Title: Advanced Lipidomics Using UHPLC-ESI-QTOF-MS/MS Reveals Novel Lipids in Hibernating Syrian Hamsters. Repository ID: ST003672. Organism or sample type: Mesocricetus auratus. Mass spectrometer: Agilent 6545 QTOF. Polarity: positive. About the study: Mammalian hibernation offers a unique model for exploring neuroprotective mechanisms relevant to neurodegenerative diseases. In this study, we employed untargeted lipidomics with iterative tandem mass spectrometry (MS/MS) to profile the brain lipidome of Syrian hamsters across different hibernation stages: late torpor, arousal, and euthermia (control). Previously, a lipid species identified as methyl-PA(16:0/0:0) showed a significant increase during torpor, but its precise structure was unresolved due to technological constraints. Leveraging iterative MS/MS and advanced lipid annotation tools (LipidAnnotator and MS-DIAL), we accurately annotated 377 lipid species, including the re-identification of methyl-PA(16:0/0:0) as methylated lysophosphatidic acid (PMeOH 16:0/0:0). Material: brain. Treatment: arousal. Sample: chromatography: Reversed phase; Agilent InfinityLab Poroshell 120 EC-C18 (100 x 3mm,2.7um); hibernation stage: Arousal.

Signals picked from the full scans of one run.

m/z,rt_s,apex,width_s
799.566,294,3.9e3,21
477.368,294,3.7e3,46
796.513,294,1.9e3,63
591.474,294,1.2e3,5
848.577,294,1.2e3,26
441.298,294,9.0e2,49
762.561,294,8.1e2,10
796.546,295,3.1e3,8
834.531,295,1.4e3,20
754.501,295,1.3e3,15
420.319,295,1.3e3,34
782.554,295,8.0e2,7
850.522,296,1.6e3,18
738.507,296,1.4e3,6
740.525,296,1.1e3,7
846.561,296,7.9e2,16
840.570,297,3.0e3,17
488.395,297,1.5e3,39
788.525,297,1.4e3,43
835.634,297,1.4e3,5
552.483,297,1.3e3,47
880.563,297,7.6e2,7
172.097,297,7.4e2,37
824.576,298,2.7e3,35
580.433,298,8.0e2,5
1108.029,299,2.7e3,6
338.342,299,2.2e3,6
1097.037,299,2.2e3,5
1140.998,299,1.5e3,6
1086.047,300,2.9e3,5
1119.020,300,2.0e3,5
1130.012,300,1.6e3,5
822.527,300,9.8e2,12
268.998,300,9.0e2,199
606.448,300,8.8e2,4
820.512,302,1.0e3,23
805.521,302,7.7e2,25
763.547,302,7.5e2,10
860.653,302,7.3e2,6
509.461,302,7.3e2,46
657.234,303,6.5e3,7
1098.015,303,4.8e3,5
1076.031,303,4.7e3,6
1109.007,303,4.0e3,5
1119.997,303,2.7e3,5
618.506,303,1.7e3,8
1494.825,303,1.4e3,5
1130.989,303,1.3e3,4
619.512,303,1.3e3,9
571.396,303,9.9e2,4
1472.844,303,8.9e2,4
876.642,303,7.6e2,25
832.617,303,7.6e2,39
769.590,303,7.4e2,50
638.583,304,4.3e3,9
298.347,304,1.2e3,87
602.510,304,1.2e3,8
578.513,304,1.0e3,5
562.519,304,8.6e2,8
464.430,305,1.5e3,46
456.285,305,1.1e3,138
131.163,305,8.5e2,61
409.327,306,6.0e3,5
425.304,306,1.2e3,4
764.540,307,4.8e3,9
760.550,307,1.6e3,9
481.399,307,1.6e3,5
491.384,307,1.2e3,27
742.542,307,1.1e3,9
400.346,307,8.5e2,54
748.548,308,3.4e3,12
385.346,308,3.2e3,6
621.483,310,4.4e3,6
636.567,310,3.0e3,6
780.517,310,2.0e3,20
433.331,310,1.3e3,18
545.419,310,9.2e2,9
834.631,312,2.6e3,6
896.559,312,1.2e3,15
758.564,312,8.0e2,21
435.378,312,7.9e2,145
828.519,313,8.8e2,24
521.431,314,8.5e2,5
772.527,315,1.6e3,9
756.518,315,8.7e2,18
722.510,316,1.8e3,130
789.529,316,8.7e2,26
750.530,317,1.2e3,13
461.430,317,8.8e2,48
822.559,318,1.6e3,13
420.404,318,8.7e2,57
880.512,319,1.1e3,11
765.530,320,1.7e3,6
148.954,320,1.0e3,15
804.521,321,1.7e3,18
748.529,322,3.7e3,5
798.527,323,1.5e3,9
962.481,323,1.4e3,5
973.472,323,1.4e3,5
940.499,323,1.3e3,5
984.461,323,1.1e3,5
327.201,323,1.0e3,207
951.489,323,9.4e2,5
742.539,324,1.5e3,11
202.217,325,7.4e2,163
631.483,326,3.3e3,6
767.577,326,2.3e3,9
749.564,326,1.5e3,16
731.507,326,1.2e3,14
732.514,326,9.4e2,17
157.140,326,8.1e2,90
846.581,326,8.0e2,25
800.578,327,4.2e3,38
919.494,327,3.3e3,7
930.986,327,2.2e3,11
1566.846,327,1.1e3,7
1544.866,327,9.6e2,5
597.487,327,8.8e2,12
366.140,327,8.0e2,9
1004.459,327,7.6e2,6
762.599,329,2.0e3,7
636.567,329,1.0e3,7
814.559,330,6.0e3,6
657.499,330,3.2e3,6
621.427,330,7.4e2,5
138.128,331,2.0e3,196
744.554,331,1.4e3,8
806.590,331,1.0e3,37
952.467,332,6.1e3,10
1181.751,332,5.4e3,6
963.458,332,4.9e3,11
1203.733,332,4.3e3,6
974.449,332,2.3e3,6
930.485,332,2.0e3,11
866.589,332,1.5e3,9
751.581,332,1.5e3,28
728.601,332,1.4e3,6
1046.439,332,1.3e3,5
1057.430,332,1.3e3,11
274.092,332,1.2e3,6
715.512,332,9.4e2,17
754.501,332,8.4e2,9
399.323,333,1.8e3,7
758.534,333,1.3e3,19
846.620,333,1.2e3,22
292.103,333,7.3e2,5
850.594,334,8.0e2,29
748.530,335,2.4e3,11
700.570,335,2.0e3,5
824.543,335,1.7e3,11
846.525,335,1.0e3,9
722.553,335,8.7e2,4
110.084,335,7.2e2,8
798.563,336,3.1e3,6
276.144,336,1.7e3,338
742.581,336,9.3e2,5
409.372,336,7.4e2,127
509.431,337,2.5e3,6
790.540,337,1.9e3,11
840.573,337,1.8e3,7
772.533,337,8.2e2,6
838.558,338,1.6e3,7
164.926,338,1.1e3,169
842.589,339,3.8e3,8
826.593,339,2.2e3,8
506.401,339,2.2e3,37
440.410,339,1.7e3,8
760.581,339,1.2e3,10
820.605,340,5.4e3,23
820.511,340,7.3e2,7
447.347,341,4.0e3,41
798.527,341,9.5e2,5
1495.831,341,8.0e2,5
1472.844,341,7.6e2,5
796.546,342,3.5e3,6
738.506,342,1.2e3,8
778.501,342,8.4e2,5
737.501,342,7.4e2,12
782.532,343,5.2e3,8
505.397,343,4.7e3,50
822.525,343,1.7e3,8
828.516,343,8.2e2,51
844.506,343,7.6e2,4
603.509,343,7.5e2,31
367.336,344,4.4e3,7
806.533,344,2.7e3,19
824.577,344,2.5e3,8
800.543,344,1.7e3,5
448.350,344,1.3e3,40
760.549,345,3.3e3,11
258.182,345,7.5e2,17
766.537,346,3.7e3,10
485.432,346,2.1e3,8
850.517,346,9.2e2,10
325.228,346,7.6e2,15
804.610,347,5.6e3,7
726.586,347,2.8e3,5
1100.061,347,1.1e3,6
820.549,347,8.7e2,7
1122.045,347,8.5e2,7
